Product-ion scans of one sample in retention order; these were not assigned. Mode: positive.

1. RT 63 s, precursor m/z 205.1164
BEGIN PEAKS
115.076 ; intensité 35
117.080 ; intensité 27
118.087 ; intensité 100
130.085 ; intensité 16
132.101 ; intensité 19
142.084 ; intensité 24
143.091 ; intensité 69
144.098 ; intensité 32
146.079 ; intensité 54
170.076 ; intensité 13
END PEAKS

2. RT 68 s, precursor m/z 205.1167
BEGIN PEAKS
115.076 ; intensité 33
117.080 ; intensité 23
118.087 ; intensité 100
130.085 ; intensité 16
132.100 ; intensité 20
142.085 ; intensité 26
143.092 ; intensité 66
144.098 ; intensité 35
146.079 ; intensité 52
170.077 ; intensité 16
END PEAKS

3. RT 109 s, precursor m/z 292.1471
BEGIN PEAKS
118.086 ; intensité 25
130.085 ; intensité 7
132.101 ; intensité 9
144.099 ; intensité 21
146.079 ; intensité 65
147.082 ; intensité 9
159.111 ; intensité 14
170.077 ; intensité 14
188.086 ; intensité 100
189.090 ; intensité 13
END PEAKS

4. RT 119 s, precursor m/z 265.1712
BEGIN PEAKS
103.076 ; intensité 22
110.093 ; intensité 5
116.090 ; intensité 6
120.101 ; intensité 100
121.104 ; intensité 16
166.103 ; intensité 7
END PEAKS

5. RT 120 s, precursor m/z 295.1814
BEGIN PEAKS
91.077 ; intensité 30
92.081 ; intensité 5
107.071 ; intensité 5
118.088 ; intensité 4
119.070 ; intensité 34
136.095 ; intensité 100
137.100 ; intensité 9
236.142 ; intensité 3
END PEAKS

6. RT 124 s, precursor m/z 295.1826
BEGIN PEAKS
91.077 ; intensité 23
107.071 ; intensité 5
109.089 ; intensité 3
110.095 ; intensité 3
118.088 ; intensité 5
119.070 ; intensité 43
120.098 ; intensité 7
121.087 ; intensité 3
136.096 ; intensité 100
137.100 ; intensité 10
END PEAKS

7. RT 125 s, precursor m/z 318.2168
BEGIN PEAKS
96.105 ; intensité 5
102.114 ; intensité 36
114.113 ; intensité 19
115.062 ; intensité 5
123.138 ; intensité 11
129.123 ; intensité 4
159.130 ; intensité 100
160.134 ; intensité 8
316.221 ; intensité 8
END PEAKS

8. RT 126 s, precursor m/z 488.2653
BEGIN PEAKS
147.095 ; intensité 53
183.165 ; intensité 91
201.120 ; intensité 64
211.158 ; intensité 100
229.113 ; intensité 48
244.144 ; intensité 41
260.171 ; intensité 68
341.193 ; intensité 36
342.193 ; intensité 69
357.220 ; intensité 73
END PEAKS

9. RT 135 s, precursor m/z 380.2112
BEGIN PEAKS
130.071 ; intensité 10
200.164 ; intensité 12
213.104 ; intensité 11
227.127 ; intensité 12
255.123 ; intensité 21
272.147 ; intensité 100
273.150 ; intensité 15
315.186 ; intensité 51
316.188 ; intensité 8
375.186 ; intensité 33
END PEAKS

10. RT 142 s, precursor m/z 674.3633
BEGIN PEAKS
147.095 ; intensité 7
227.117 ; intensité 4
233.142 ; intensité 11
244.143 ; intensité 100
245.144 ; intensité 11
261.136 ; intensité 7
268.177 ; intensité 4
407.197 ; intensité 4
504.248 ; intensité 5
END PEAKS

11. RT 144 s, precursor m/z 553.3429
BEGIN PEAKS
147.095 ; intensité 12
169.148 ; intensité 4
183.165 ; intensité 12
211.159 ; intensité 24
212.160 ; intensité 4
227.117 ; intensité 5
244.143 ; intensité 100
245.145 ; intensité 13
310.221 ; intensité 4
343.207 ; intensité 3
END PEAKS

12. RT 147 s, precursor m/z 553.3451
BEGIN PEAKS
130.070 ; intensité 2
147.096 ; intensité 11
183.166 ; intensité 10
211.159 ; intensité 22
212.162 ; intensité 3
227.117 ; intensité 5
244.144 ; intensité 100
245.145 ; intensité 10
310.223 ; intensité 3
END PEAKS

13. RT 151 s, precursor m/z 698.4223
BEGIN PEAKS
183.166 ; intensité 36
211.158 ; intensité 46
217.133 ; intensité 56
268.177 ; intensité 21
294.192 ; intensité 17
312.202 ; intensité 100
313.204 ; intensité 16
318.175 ; intensité 35
383.237 ; intensité 14
528.306 ; intensité 19
END PEAKS

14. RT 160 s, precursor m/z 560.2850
BEGIN PEAKS
120.102 ; intensité 8
141.123 ; intensité 16
169.115 ; intensité 21
217.143 ; intensité 8
244.139 ; intensité 4
245.127 ; intensité 100
246.127 ; intensité 13
298.164 ; intensité 6
316.171 ; intensité 6
392.185 ; intensité 8
END PEAKS

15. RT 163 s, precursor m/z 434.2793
BEGIN PEAKS
129.122 ; intensité 42
147.095 ; intensité 26
216.147 ; intensité 34
244.143 ; intensité 100
245.145 ; intensité 17
256.177 ; intensité 20
297.204 ; intensité 22
315.213 ; intensité 21
353.226 ; intensité 18
369.257 ; intensité 18
END PEAKS

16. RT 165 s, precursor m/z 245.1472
BEGIN PEAKS
98.080 ; intensité 9
103.076 ; intensité 21
120.102 ; intensité 57
121.108 ; intensité 5
153.083 ; intensité 13
154.092 ; intensité 100
155.095 ; intensité 5
172.127 ; intensité 14
173.132 ; intensité 4
217.148 ; intensité 8
END PEAKS

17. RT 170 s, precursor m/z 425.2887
BEGIN PEAKS
116.092 ; intensité 9
169.151 ; intensité 50
170.151 ; intensité 5
183.165 ; intensité 45
197.143 ; intensité 32
211.158 ; intensité 100
212.160 ; intensité 11
215.152 ; intensité 13
310.222 ; intensité 9
312.203 ; intensité 7
END PEAKS

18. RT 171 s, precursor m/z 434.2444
BEGIN PEAKS
110.093 ; intensité 67
120.103 ; intensité 26
129.123 ; intensité 80
176.133 ; intensité 41
202.122 ; intensité 28
226.131 ; intensité 28
235.133 ; intensité 24
263.150 ; intensité 100
264.155 ; intensité 23
337.163 ; intensité 25
END PEAKS

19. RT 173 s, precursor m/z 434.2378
BEGIN PEAKS
110.094 ; intensité 95
129.123 ; intensité 95
166.082 ; intensité 30
176.134 ; intensité 45
207.164 ; intensité 34
217.148 ; intensité 27
226.133 ; intensité 60
235.134 ; intensité 25
251.162 ; intensité 30
263.150 ; intensité 100
END PEAKS

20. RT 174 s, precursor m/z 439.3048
BEGIN PEAKS
126.076 ; intensité 4
129.122 ; intensité 3
183.165 ; intensité 23
195.129 ; intensité 3
211.159 ; intensité 15
212.159 ; intensité 3
229.168 ; intensité 100
230.170 ; intensité 18
326.216 ; intensité 70
327.218 ; intensité 13
END PEAKS

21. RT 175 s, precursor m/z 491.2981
BEGIN PEAKS
120.102 ; intensité 2
136.096 ; intensité 32
137.098 ; intensité 3
183.166 ; intensité 2
229.169 ; intensité 100
230.171 ; intensité 12
235.157 ; intensité 17
236.162 ; intensité 2
245.141 ; intensité 9
END PEAKS

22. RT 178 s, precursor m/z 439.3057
BEGIN PEAKS
98.083 ; intensité 3
126.076 ; intensité 3
183.166 ; intensité 32
195.130 ; intensité 3
211.159 ; intensité 35
212.162 ; intensité 4
229.169 ; intensité 100
230.171 ; intensité 16
326.217 ; intensité 73
327.221 ; intensité 10
END PEAKS

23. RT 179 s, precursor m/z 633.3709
BEGIN PEAKS
183.166 ; intensité 60
211.159 ; intensité 100
242.161 ; intensité 23
292.139 ; intensité 77
293.127 ; intensité 67
310.149 ; intensité 77
324.234 ; intensité 20
339.210 ; intensité 73
452.288 ; intensité 19
520.280 ; intensité 35
END PEAKS

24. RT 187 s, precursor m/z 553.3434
BEGIN PEAKS
141.121 ; intensité 4
155.131 ; intensité 3
183.136 ; intensité 4
200.153 ; intensité 22
211.158 ; intensité 5
228.148 ; intensité 5
229.168 ; intensité 83
230.170 ; intensité 13
326.216 ; intensité 100
327.220 ; intensité 17
END PEAKS

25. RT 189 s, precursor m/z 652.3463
BEGIN PEAKS
136.096 ; intensité 8
183.165 ; intensité 13
211.158 ; intensité 36
212.159 ; intensité 5
233.141 ; intensité 12
261.136 ; intensité 11
279.144 ; intensité 100
280.147 ; intensité 16
374.215 ; intensité 9
442.198 ; intensité 8
END PEAKS

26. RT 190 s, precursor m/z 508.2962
BEGIN PEAKS
136.096 ; intensité 76
155.101 ; intensité 37
183.165 ; intensité 39
217.147 ; intensité 48
229.168 ; intensité 100
230.169 ; intensité 26
244.178 ; intensité 69
252.148 ; intensité 31
337.231 ; intensité 75
365.226 ; intensité 28
END PEAKS

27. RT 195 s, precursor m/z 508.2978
BEGIN PEAKS
136.095 ; intensité 62
155.099 ; intensité 55
183.165 ; intensité 50
217.147 ; intensité 84
229.166 ; intensité 28
233.141 ; intensité 26
244.178 ; intensité 92
252.146 ; intensité 36
337.230 ; intensité 100
365.224 ; intensité 54
END PEAKS

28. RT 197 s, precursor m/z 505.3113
BEGIN PEAKS
120.101 ; intensité 26
136.095 ; intensité 67
155.100 ; intensité 50
183.165 ; intensité 56
217.147 ; intensité 92
233.141 ; intensité 26
244.179 ; intensité 88
252.147 ; intensité 40
337.231 ; intensité 100
365.225 ; intensité 53
END PEAKS

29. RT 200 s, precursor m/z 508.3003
BEGIN PEAKS
136.095 ; intensité 38
155.100 ; intensité 36
183.165 ; intensité 32
217.147 ; intensité 71
233.141 ; intensité 26
244.178 ; intensité 75
245.149 ; intensité 22
252.146 ; intensité 38
337.232 ; intensité 100
365.225 ; intensité 49
END PEAKS

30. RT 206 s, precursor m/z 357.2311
BEGIN PEAKS
99.067 ; intensité 10
115.062 ; intensité 15
143.114 ; intensité 32
145.068 ; intensité 20
159.083 ; intensité 25
197.145 ; intensité 16
202.122 ; intensité 72
203.127 ; intensité 11
216.136 ; intensité 100
217.140 ; intensité 17
END PEAKS

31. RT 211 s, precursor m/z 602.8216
BEGIN PEAKS
116.092 ; intensité 55
201.122 ; intensité 30
211.158 ; intensité 31
217.148 ; intensité 88
226.167 ; intensité 81
227.117 ; intensité 100
245.140 ; intensité 50
326.182 ; intensité 48
376.179 ; intensité 32
389.224 ; intensité 38
END PEAKS

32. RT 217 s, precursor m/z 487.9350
BEGIN PEAKS
116.092 ; intensité 98
120.102 ; intensité 27
129.123 ; intensité 65
136.094 ; intensité 35
169.150 ; intensité 31
217.146 ; intensité 62
226.168 ; intensité 100
227.118 ; intensité 48
240.147 ; intensité 44
245.139 ; intensité 30
END PEAKS

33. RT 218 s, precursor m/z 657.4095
BEGIN PEAKS
171.166 ; intensité 7
195.128 ; intensité 3
197.142 ; intensité 3
199.160 ; intensité 10
263.150 ; intensité 46
264.153 ; intensité 7
296.206 ; intensité 3
298.221 ; intensité 3
360.198 ; intensité 100
361.202 ; intensité 22
END PEAKS

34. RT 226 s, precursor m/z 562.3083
BEGIN PEAKS
120.101 ; intensité 30
129.124 ; intensité 19
169.150 ; intensité 14
217.147 ; intensité 18
226.169 ; intensité 35
263.150 ; intensité 100
264.154 ; intensité 22
326.181 ; intensité 20
373.228 ; intensité 16
536.287 ; intensité 23
END PEAKS

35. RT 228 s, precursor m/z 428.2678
BEGIN PEAKS
169.151 ; intensité 26
171.133 ; intensité 20
197.143 ; intensité 34
199.123 ; intensité 46
263.151 ; intensité 35
280.177 ; intensité 17
296.207 ; intensité 39
298.188 ; intensité 100
299.189 ; intensité 17
397.249 ; intensité 43
END PEAKS

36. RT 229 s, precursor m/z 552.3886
BEGIN PEAKS
183.165 ; intensité 33
184.166 ; intensité 4
211.159 ; intensité 55
212.162 ; intensité 7
229.169 ; intensité 100
230.171 ; intensité 14
306.226 ; intensité 5
324.236 ; intensité 8
342.246 ; intensité 5
439.300 ; intensité 2
END PEAKS

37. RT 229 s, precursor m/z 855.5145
BEGIN PEAKS
197.143 ; intensité 7
263.151 ; intensité 19
296.205 ; intensité 8
298.187 ; intensité 24
360.199 ; intensité 100
361.202 ; intensité 20
369.257 ; intensité 7
397.249 ; intensité 34
398.254 ; intensité 8
496.316 ; intensité 21
END PEAKS

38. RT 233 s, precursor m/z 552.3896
BEGIN PEAKS
183.165 ; intensité 24
211.159 ; intensité 55
212.160 ; intensité 7
229.169 ; intensité 100
230.171 ; intensité 13
306.227 ; intensité 5
324.238 ; intensité 9
342.247 ; intensité 5
439.296 ; intensité 3
END PEAKS

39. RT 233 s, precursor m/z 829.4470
BEGIN PEAKS
226.132 ; intensité 21
244.143 ; intensité 36
323.181 ; intensité 9
341.190 ; intensité 100
342.192 ; intensité 18
395.234 ; intensité 9
406.212 ; intensité 9
434.208 ; intensité 22
526.271 ; intensité 10
673.338 ; intensité 11
END PEAKS

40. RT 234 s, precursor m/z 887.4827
BEGIN PEAKS
155.100 ; intensité 15
183.165 ; intensité 22
233.142 ; intensité 14
252.147 ; intensité 19
261.136 ; intensité 18
337.230 ; intensité 68
365.224 ; intensité 92
366.227 ; intensité 20
480.285 ; intensité 100
481.287 ; intensité 22
END PEAKS

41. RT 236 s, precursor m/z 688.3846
BEGIN PEAKS
116.093 ; intensité 13
155.099 ; intensité 15
169.150 ; intensité 100
197.140 ; intensité 21
241.097 ; intensité 12
338.144 ; intensité 75
339.147 ; intensité 18
409.212 ; intensité 54
437.207 ; intensité 48
438.211 ; intensité 12
END PEAKS

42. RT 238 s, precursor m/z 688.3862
BEGIN PEAKS
116.093 ; intensité 14
155.099 ; intensité 14
169.150 ; intensité 100
197.142 ; intensité 26
241.095 ; intensité 13
338.143 ; intensité 78
339.146 ; intensité 14
409.214 ; intensité 77
437.206 ; intensité 61
438.211 ; intensité 14
END PEAKS

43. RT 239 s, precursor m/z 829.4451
BEGIN PEAKS
209.106 ; intensité 10
226.132 ; intensité 22
244.142 ; intensité 43
323.181 ; intensité 10
341.190 ; intensité 100
342.192 ; intensité 18
406.215 ; intensité 11
434.207 ; intensité 20
526.273 ; intensité 12
673.334 ; intensité 9
END PEAKS

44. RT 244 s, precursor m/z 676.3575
BEGIN PEAKS
209.106 ; intensité 10
217.148 ; intensité 18
226.169 ; intensité 28
229.117 ; intensité 10
245.140 ; intensité 11
263.152 ; intensité 100
264.155 ; intensité 15
326.178 ; intensité 14
376.178 ; intensité 18
389.227 ; intensité 11
END PEAKS

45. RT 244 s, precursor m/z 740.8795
BEGIN PEAKS
185.108 ; intensité 14
209.108 ; intensité 12
217.147 ; intensité 54
226.167 ; intensité 29
233.111 ; intensité 27
245.137 ; intensité 14
263.151 ; intensité 100
264.153 ; intensité 22
326.185 ; intensité 12
360.199 ; intensité 14
END PEAKS

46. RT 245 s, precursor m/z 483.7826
BEGIN PEAKS
169.151 ; intensité 78
197.145 ; intensité 72
263.152 ; intensité 100
292.140 ; intensité 18
296.208 ; intensité 86
310.151 ; intensité 29
360.199 ; intensité 48
381.221 ; intensité 29
395.272 ; intensité 39
409.215 ; intensité 31
END PEAKS

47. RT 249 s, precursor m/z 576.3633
BEGIN PEAKS
155.101 ; intensité 29
183.167 ; intensité 30
231.184 ; intensité 38
342.211 ; intensité 52
356.208 ; intensité 29
390.736 ; intensité 100
391.238 ; intensité 47
404.731 ; intensité 89
405.234 ; intensité 50
410.258 ; intensité 24
END PEAKS

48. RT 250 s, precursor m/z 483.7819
BEGIN PEAKS
169.150 ; intensité 54
197.144 ; intensité 62
263.151 ; intensité 80
296.208 ; intensité 100
297.213 ; intensité 18
310.151 ; intensité 28
360.198 ; intensité 49
381.221 ; intensité 23
395.271 ; intensité 32
409.214 ; intensité 26
END PEAKS

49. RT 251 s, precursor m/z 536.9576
BEGIN PEAKS
120.102 ; intensité 26
129.123 ; intensité 47
136.094 ; intensité 26
169.150 ; intensité 30
217.147 ; intensité 37
226.168 ; intensité 54
240.147 ; intensité 29
245.141 ; intensité 32
263.150 ; intensité 100
306.227 ; intensité 24
END PEAKS

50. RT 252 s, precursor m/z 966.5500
BEGIN PEAKS
263.151 ; intensité 20
360.197 ; intensité 100
361.202 ; intensité 27
381.221 ; intensité 9
409.213 ; intensité 21
410.217 ; intensité 6
459.262 ; intensité 4
480.290 ; intensité 6
508.278 ; intensité 20
509.284 ; intensité 7
END PEAKS

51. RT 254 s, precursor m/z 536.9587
BEGIN PEAKS
120.103 ; intensité 17
129.123 ; intensité 33
169.150 ; intensité 24
217.147 ; intensité 26
226.168 ; intensité 46
240.148 ; intensité 21
245.139 ; intensité 27
263.150 ; intensité 100
264.155 ; intensité 20
389.206 ; intensité 17
END PEAKS

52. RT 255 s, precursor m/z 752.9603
BEGIN PEAKS
183.166 ; intensité 5
195.128 ; intensité 3
211.159 ; intensité 5
263.151 ; intensité 56
264.153 ; intensité 10
308.207 ; intensité 7
360.199 ; intensité 100
361.202 ; intensité 21
409.249 ; intensité 4
638.351 ; intensité 4
END PEAKS

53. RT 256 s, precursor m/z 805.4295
BEGIN PEAKS
129.123 ; intensité 9
169.150 ; intensité 8
226.167 ; intensité 15
240.149 ; intensité 10
263.151 ; intensité 100
264.153 ; intensité 15
326.179 ; intensité 9
360.198 ; intensité 19
361.206 ; intensité 7
389.198 ; intensité 14
END PEAKS

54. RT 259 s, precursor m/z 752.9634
BEGIN PEAKS
195.129 ; intensité 3
211.160 ; intensité 5
263.151 ; intensité 48
264.154 ; intensité 6
308.208 ; intensité 4
360.200 ; intensité 100
361.202 ; intensité 19
409.250 ; intensité 3
638.353 ; intensité 3
751.438 ; intensité 3
END PEAKS

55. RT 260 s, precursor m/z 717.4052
BEGIN PEAKS
169.150 ; intensité 20
245.128 ; intensité 100
310.150 ; intensité 37
342.190 ; intensité 30
381.221 ; intensité 51
409.214 ; intensité 75
410.217 ; intensité 19
455.270 ; intensité 24
508.278 ; intensité 47
583.327 ; intensité 43
END PEAKS

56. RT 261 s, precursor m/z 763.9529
BEGIN PEAKS
183.166 ; intensité 15
211.158 ; intensité 16
263.150 ; intensité 38
264.154 ; intensité 5
360.197 ; intensité 100
361.200 ; intensité 23
382.178 ; intensité 7
707.396 ; intensité 18
707.894 ; intensité 11
708.398 ; intensité 5
END PEAKS

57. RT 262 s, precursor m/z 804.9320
BEGIN PEAKS
129.124 ; intensité 9
226.169 ; intensité 16
245.136 ; intensité 9
258.159 ; intensité 9
263.150 ; intensité 100
264.153 ; intensité 17
326.175 ; intensité 10
360.195 ; intensité 32
361.199 ; intensité 11
389.197 ; intensité 18
END PEAKS

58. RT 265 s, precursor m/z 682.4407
BEGIN PEAKS
183.166 ; intensité 55
185.181 ; intensité 68
211.158 ; intensité 61
213.172 ; intensité 43
231.185 ; intensité 100
404.733 ; intensité 48
448.284 ; intensité 29
462.278 ; intensité 44
510.808 ; intensité 47
511.309 ; intensité 38
END PEAKS

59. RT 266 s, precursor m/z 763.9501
BEGIN PEAKS
183.165 ; intensité 11
211.156 ; intensité 14
263.150 ; intensité 43
264.152 ; intensité 8
308.209 ; intensité 7
360.197 ; intensité 100
361.201 ; intensité 26
382.184 ; intensité 12
707.395 ; intensité 19
707.903 ; intensité 11
END PEAKS

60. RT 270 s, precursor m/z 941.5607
BEGIN PEAKS
136.095 ; intensité 42
169.151 ; intensité 18
181.113 ; intensité 29
211.158 ; intensité 19
231.183 ; intensité 27
292.138 ; intensité 100
293.140 ; intensité 19
421.175 ; intensité 89
422.177 ; intensité 19
441.310 ; intensité 38
END PEAKS

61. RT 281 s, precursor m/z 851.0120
BEGIN PEAKS
169.151 ; intensité 46
183.166 ; intensité 21
211.158 ; intensité 29
231.184 ; intensité 51
338.143 ; intensité 50
409.214 ; intensité 57
437.208 ; intensité 100
438.210 ; intensité 18
441.311 ; intensité 29
550.289 ; intensité 27
END PEAKS

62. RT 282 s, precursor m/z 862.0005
BEGIN PEAKS
169.152 ; intensité 45
183.167 ; intensité 18
211.160 ; intensité 22
231.184 ; intensité 36
338.144 ; intensité 39
409.216 ; intensité 43
437.208 ; intensité 62
441.312 ; intensité 19
550.291 ; intensité 16
861.992 ; intensité 100
END PEAKS

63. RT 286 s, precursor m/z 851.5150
BEGIN PEAKS
169.150 ; intensité 55
183.165 ; intensité 18
211.158 ; intensité 33
231.182 ; intensité 43
338.144 ; intensité 46
409.214 ; intensité 49
410.215 ; intensité 17
437.206 ; intensité 100
438.212 ; intensité 22
441.310 ; intensité 22
END PEAKS

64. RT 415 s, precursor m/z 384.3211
BEGIN PEAKS
124.135 ; intensité 9
152.125 ; intensité 14
167.102 ; intensité 5
170.135 ; intensité 25
198.126 ; intensité 11
223.090 ; intensité 19
251.083 ; intensité 7
338.314 ; intensité 100
339.317 ; intensité 25
END PEAKS

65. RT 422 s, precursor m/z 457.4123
BEGIN PEAKS
116.093 ; intensité 42
158.098 ; intensité 29
282.291 ; intensité 9
336.332 ; intensité 6
354.348 ; intensité 7
380.322 ; intensité 58
381.327 ; intensité 12
398.331 ; intensité 100
399.340 ; intensité 29
END PEAKS

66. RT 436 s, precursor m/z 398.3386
BEGIN PEAKS
98.082 ; intensité 3
128.089 ; intensité 4
138.147 ; intensité 17
156.084 ; intensité 3
166.139 ; intensité 4
184.148 ; intensité 27
212.143 ; intensité 5
230.152 ; intensité 4
352.329 ; intensité 100
353.332 ; intensité 23
END PEAKS

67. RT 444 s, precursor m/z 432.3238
BEGIN PEAKS
172.129 ; intensité 14
200.123 ; intensité 12
218.131 ; intensité 44
219.133 ; intensité 4
246.126 ; intensité 10
264.139 ; intensité 6
386.311 ; intensité 100
387.313 ; intensité 30
388.316 ; intensité 6
432.317 ; intensité 11
END PEAKS

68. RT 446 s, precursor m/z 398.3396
BEGIN PEAKS
110.083 ; intensité 5
138.147 ; intensité 9
166.138 ; intensité 9
184.148 ; intensité 55
185.151 ; intensité 5
212.144 ; intensité 8
230.151 ; intensité 11
284.271 ; intensité 6
352.328 ; intensité 100
353.333 ; intensité 29
END PEAKS

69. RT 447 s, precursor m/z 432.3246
BEGIN PEAKS
172.130 ; intensité 14
200.121 ; intensité 13
218.131 ; intensité 50
219.134 ; intensité 10
246.122 ; intensité 10
264.131 ; intensité 8
386.311 ; intensité 100
387.316 ; intensité 26
388.317 ; intensité 5
429.324 ; intensité 4
END PEAKS

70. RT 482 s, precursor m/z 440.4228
BEGIN PEAKS
102.113 ; intensité 9
283.273 ; intensité 59
284.277 ; intensité 12
300.298 ; intensité 13
301.300 ; intensité 2
340.329 ; intensité 100
341.331 ; intensité 20
END PEAKS

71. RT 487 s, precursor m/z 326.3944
BEGIN PEAKS
186.238 ; intensité 100
187.238 ; intensité 17
END PEAKS

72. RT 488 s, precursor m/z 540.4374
BEGIN PEAKS
102.114 ; intensité 9
123.138 ; intensité 5
283.274 ; intensité 33
284.278 ; intensité 7
300.301 ; intensité 3
340.329 ; intensité 100
341.332 ; intensité 23
342.338 ; intensité 2
366.348 ; intensité 5
END PEAKS

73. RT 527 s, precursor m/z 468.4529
BEGIN PEAKS
102.114 ; intensité 7
311.303 ; intensité 73
312.308 ; intensité 18
328.328 ; intensité 14
329.336 ; intensité 2
368.358 ; intensité 100
369.362 ; intensité 23
370.364 ; intensité 3
412.391 ; intensité 2
END PEAKS

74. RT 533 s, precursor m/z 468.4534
BEGIN PEAKS
102.114 ; intensité 6
311.304 ; intensité 53
312.307 ; intensité 12
328.330 ; intensité 16
329.334 ; intensité 2
368.357 ; intensité 100
369.363 ; intensité 24
370.365 ; intensité 4
END PEAKS

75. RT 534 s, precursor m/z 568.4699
BEGIN PEAKS
102.114 ; intensité 5
123.137 ; intensité 5
311.303 ; intensité 33
312.308 ; intensité 7
328.326 ; intensité 2
368.358 ; intensité 100
369.361 ; intensité 27
370.365 ; intensité 3
394.371 ; intensité 5
END PEAKS

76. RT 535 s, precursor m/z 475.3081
BEGIN PEAKS
175.031 ; intensité 2
251.059 ; intensité 100
252.063 ; intensité 11
307.119 ; intensité 99
308.121 ; intensité 21
363.178 ; intensité 69
364.182 ; intensité 16
365.190 ; intensité 2
END PEAKS

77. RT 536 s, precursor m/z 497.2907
BEGIN PEAKS
385.159 ; intensité 15
441.218 ; intensité 100
442.223 ; intensité 30
END PEAKS

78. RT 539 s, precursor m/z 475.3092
BEGIN PEAKS
251.058 ; intensité 100
252.065 ; intensité 13
307.119 ; intensité 89
308.122 ; intensité 22
309.123 ; intensité 2
363.177 ; intensité 63
364.181 ; intensité 18
365.186 ; intensité 3
END PEAKS

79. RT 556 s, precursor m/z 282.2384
BEGIN PEAKS
106.087 ; intensité 5
134.117 ; intensité 100
135.121 ; intensité 8
170.113 ; intensité 3
210.143 ; intensité 22
211.150 ; intensité 26
212.153 ; intensité 4
224.158 ; intensité 2
END PEAKS

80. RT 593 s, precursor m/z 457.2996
BEGIN PEAKS
233.167 ; intensité 11
289.109 ; intensité 22
290.116 ; intensité 3
345.169 ; intensité 60
346.172 ; intensité 14
401.230 ; intensité 100
402.232 ; intensité 28
403.236 ; intensité 7
457.300 ; intensité 3
END PEAKS

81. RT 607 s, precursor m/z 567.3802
BEGIN PEAKS
157.120 ; intensité 27
163.127 ; intensité 8
219.190 ; intensité 27
236.131 ; intensité 5
249.135 ; intensité 4
251.154 ; intensité 27
307.214 ; intensité 35
363.275 ; intensité 100
364.279 ; intensité 15
513.376 ; intensité 9
END PEAKS

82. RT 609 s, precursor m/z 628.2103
BEGIN PEAKS
223.077 ; intensité 49
225.057 ; intensité 27
267.008 ; intensité 16
281.061 ; intensité 18
285.020 ; intensité 40
299.070 ; intensité 49
355.076 ; intensité 100
356.075 ; intensité 31
357.072 ; intensité 19
359.033 ; intensité 26
END PEAKS

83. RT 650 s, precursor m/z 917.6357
BEGIN PEAKS
259.181 ; intensité 100
260.183 ; intensité 19
415.179 ; intensité 35
416.181 ; intensité 8
471.239 ; intensité 25
472.245 ; intensité 7
527.302 ; intensité 21
528.306 ; intensité 6
563.225 ; intensité 6
581.237 ; intensité 4
END PEAKS

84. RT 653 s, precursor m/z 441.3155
BEGIN PEAKS
437.327 ; intensité 44
438.330 ; intensité 100
439.336 ; intensité 20
441.319 ; intensité 24
END PEAKS

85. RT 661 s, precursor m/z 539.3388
BEGIN PEAKS
282.294 ; intensité 13
283.293 ; intensité 5
309.114 ; intensité 6
441.220 ; intensité 19
442.220 ; intensité 5
497.280 ; intensité 100
498.283 ; intensité 26
499.278 ; intensité 10
537.340 ; intensité 5
539.331 ; intensité 13
END PEAKS

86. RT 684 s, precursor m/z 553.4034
BEGIN PEAKS
263.210 ; intensité 5
312.185 ; intensité 4
313.189 ; intensité 100
314.192 ; intensité 21
315.190 ; intensité 6
END PEAKS

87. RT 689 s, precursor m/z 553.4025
BEGIN PEAKS
263.210 ; intensité 6
312.180 ; intensité 2
313.190 ; intensité 100
314.191 ; intensité 15
315.190 ; intensité 6
550.627 ; intensité 7
551.628 ; intensité 4
END PEAKS

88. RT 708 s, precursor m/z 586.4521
BEGIN PEAKS
306.132 ; intensité 7
362.195 ; intensité 9
418.253 ; intensité 30
419.257 ; intensité 9
474.316 ; intensité 100
475.317 ; intensité 27
476.318 ; intensité 3
530.376 ; intensité 32
531.378 ; intensité 10
532.384 ; intensité 3
END PEAKS

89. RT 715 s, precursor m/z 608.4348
BEGIN PEAKS
605.138 ; intensité 100
END PEAKS

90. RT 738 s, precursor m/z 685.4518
BEGIN PEAKS
496.264 ; intensité 100
552.331 ; intensité 91
END PEAKS

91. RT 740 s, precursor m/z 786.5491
BEGIN PEAKS
123.113 ; intensité 18
124.107 ; intensité 100
125.107 ; intensité 11
439.206 ; intensité 12
495.266 ; intensité 28
496.265 ; intensité 11
551.327 ; intensité 31
552.328 ; intensité 11
607.388 ; intensité 23
608.392 ; intensité 10
END PEAKS

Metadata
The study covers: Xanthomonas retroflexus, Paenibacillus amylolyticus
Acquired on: microTOF LC
Run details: time: 24 h; extract: pooled methanol, butanol and ethyl acetate; medium: 50% tryptic soy agar
Data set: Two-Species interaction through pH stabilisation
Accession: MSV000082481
